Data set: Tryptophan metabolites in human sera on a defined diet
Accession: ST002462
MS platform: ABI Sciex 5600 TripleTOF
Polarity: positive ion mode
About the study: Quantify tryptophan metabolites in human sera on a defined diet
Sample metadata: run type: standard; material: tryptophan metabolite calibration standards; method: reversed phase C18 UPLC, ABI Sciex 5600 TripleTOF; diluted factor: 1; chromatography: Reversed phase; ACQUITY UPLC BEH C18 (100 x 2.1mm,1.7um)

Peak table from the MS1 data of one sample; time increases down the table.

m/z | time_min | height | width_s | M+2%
260.915 | 0.16 | 1.4e2 | 16 | -
176.110 | 0.16 | 9.0e1 | 9 | -
176.031 | 0.16 | 5.3e1 | 23 | -
453.844 | 0.19 | 1.1e2 | 21 | -
155.196 | 0.23 | 1.9e2 | 18 | -
186.006 | 0.23 | 1.7e2 | 14 | -
235.970 | 0.23 | 1.1e2 | 32 | -
302.051 | 0.23 | 1.0e2 | 16 | -
174.095 | 0.23 | 7.7e1 | 28 | -
261.182 | 0.23 | 7.1e1 | 16 | -
286.955 | 0.23 | 6.6e1 | 23 | -
153.107 | 0.35 | 9.5e1 | 41 | -
229.240 | 0.35 | 7.8e1 | 14 | -
97.109 | 0.35 | 6.3e1 | 14 | -
69.038 | 0.35 | 5.3e1 | 25 | -
197.153 | 0.39 | 1.8e2 | 21 | -
140.976 | 0.39 | 1.7e2 | 83 | -
191.129 | 0.39 | 1.5e2 | 16 | -
253.938 | 0.39 | 1.3e2 | 18 | -
276.942 | 0.39 | 1.2e2 | 25 | -
134.082 | 0.39 | 9.9e1 | 12 | -
165.108 | 0.39 | 8.3e1 | 18 | -
122.072 | 0.39 | 8.0e1 | 18 | -
182.082 | 0.39 | 7.3e1 | 16 | -
133.979 | 0.42 | 4.3e1 | 18 | -
224.091 | 0.46 | 1.2e2 | 21 | -
180.086 | 0.46 | 8.1e1 | 18 | -
168.118 | 0.46 | 7.9e1 | 16 | -
244.992 | 0.50 | 6.6e1 | 18 | -
126.971 | 0.54 | 2.0e2 | 28 | -
172.880 | 0.54 | 1.7e2 | 14 | -
185.947 | 0.54 | 1.5e2 | 9 | -
143.095 | 0.54 | 1.5e2 | 41 | -
156.121 | 0.54 | 1.3e2 | 18 | -
163.095 | 0.54 | 1.2e2 | 21 | -
173.981 | 0.54 | 1.2e2 | 23 | -
188.078 | 0.54 | 1.1e2 | 23 | -
214.922 | 0.54 | 1.1e2 | 21 | -
174.131 | 0.54 | 1.0e2 | 23 | -
99.089 | 0.54 | 5.0e1 | 14 | -
171.097 | 0.58 | 1.6e2 | 46 | -
170.137 | 0.58 | 1.4e2 | 18 | -
90.515 | 0.62 | 1.5e2 | 18 | -
201.909 | 0.62 | 1.3e2 | 14 | -
82.020 | 0.62 | 9.5e1 | 46 | -
152.083 | 0.62 | 8.9e1 | 28 | -
146.971 | 0.62 | 8.8e1 | 46 | -
145.049 | 0.62 | 8.8e1 | 30 | -
74.942 | 0.62 | 8.6e1 | 37 | -
111.021 | 0.62 | 6.5e1 | 14 | -
85.001 | 0.62 | 5.8e1 | 14 | -
260.967 | 0.65 | 2.2e2 | 9 | -
149.967 | 0.65 | 1.8e2 | 9 | -
219.922 | 0.65 | 1.7e2 | 14 | -
225.937 | 0.65 | 1.2e2 | 14 | -
79.004 | 0.65 | 7.1e1 | 51 | -
57.938 | 0.65 | 6.0e1 | 37 | -
239.116 | 0.69 | 1.9e2 | 11 | -
270.312 | 0.69 | 1.5e2 | 28 | -
371.366 | 0.69 | 1.5e2 | 28 | -
148.950 | 0.69 | 1.4e2 | 25 | -
104.017 | 0.69 | 1.2e2 | 14 | -
188.959 | 0.69 | 1.2e2 | 30 | -
217.183 | 0.69 | 1.1e2 | 25 | -
137.148 | 0.69 | 1.1e2 | 14 | -
253.212 | 0.69 | 1.1e2 | 53 | -
122.093 | 0.69 | 1.0e2 | 14 | -
96.670 | 0.69 | 6.2e1 | 28 | -
145.115 | 0.69 | 5.3e1 | 18 | -
213.912 | 0.73 | 6.8e1 | 18 | -
83.067 | 0.73 | 6.6e1 | 23 | -
105.042 | 0.73 | 4.9e1 | 28 | -
255.261 | 0.77 | 6.9e1 | 14 | -
243.915 | 0.81 | 1.8e2 | 16 | -
113.072 | 0.81 | 4.3e1 | 28 | -
221.181 | 0.85 | 2.0e2 | 21 | -
234.889 | 0.85 | 1.4e2 | 23 | -
133.964 | 0.85 | 1.1e2 | 21 | -
128.119 | 0.88 | 1.1e2 | 21 | -
151.091 | 0.88 | 5.3e1 | 14 | -
141.083 | 0.92 | 2.1e2 | 48 | -
103.966 | 0.92 | 2.1e2 | 28 | -
367.347 | 0.92 | 2.0e2 | 14 | -
171.167 | 0.92 | 1.8e2 | 18 | -
113.142 | 0.92 | 1.8e2 | 11 | -
116.981 | 0.92 | 1.7e2 | 14 | -
392.339 | 0.92 | 1.6e2 | 21 | -
186.006 | 0.92 | 1.4e2 | 23 | -
211.166 | 0.92 | 1.4e2 | 14 | -
210.961 | 0.92 | 1.3e2 | 18 | -
278.943 | 0.92 | 1.3e2 | 51 | -
85.108 | 0.92 | 1.2e2 | 30 | -
156.082 | 0.92 | 1.2e2 | 21 | -
119.097 | 0.92 | 1.2e2 | 18 | -
111.091 | 0.92 | 1.0e2 | 21 | -
148.110 | 0.92 | 1.0e2 | 18 | -
135.092 | 0.92 | 9.0e1 | 39 | -
108.090 | 0.92 | 8.4e1 | 16 | -
142.101 | 0.92 | 8.4e1 | 32 | -
111.126 | 0.92 | 8.2e1 | 41 | -
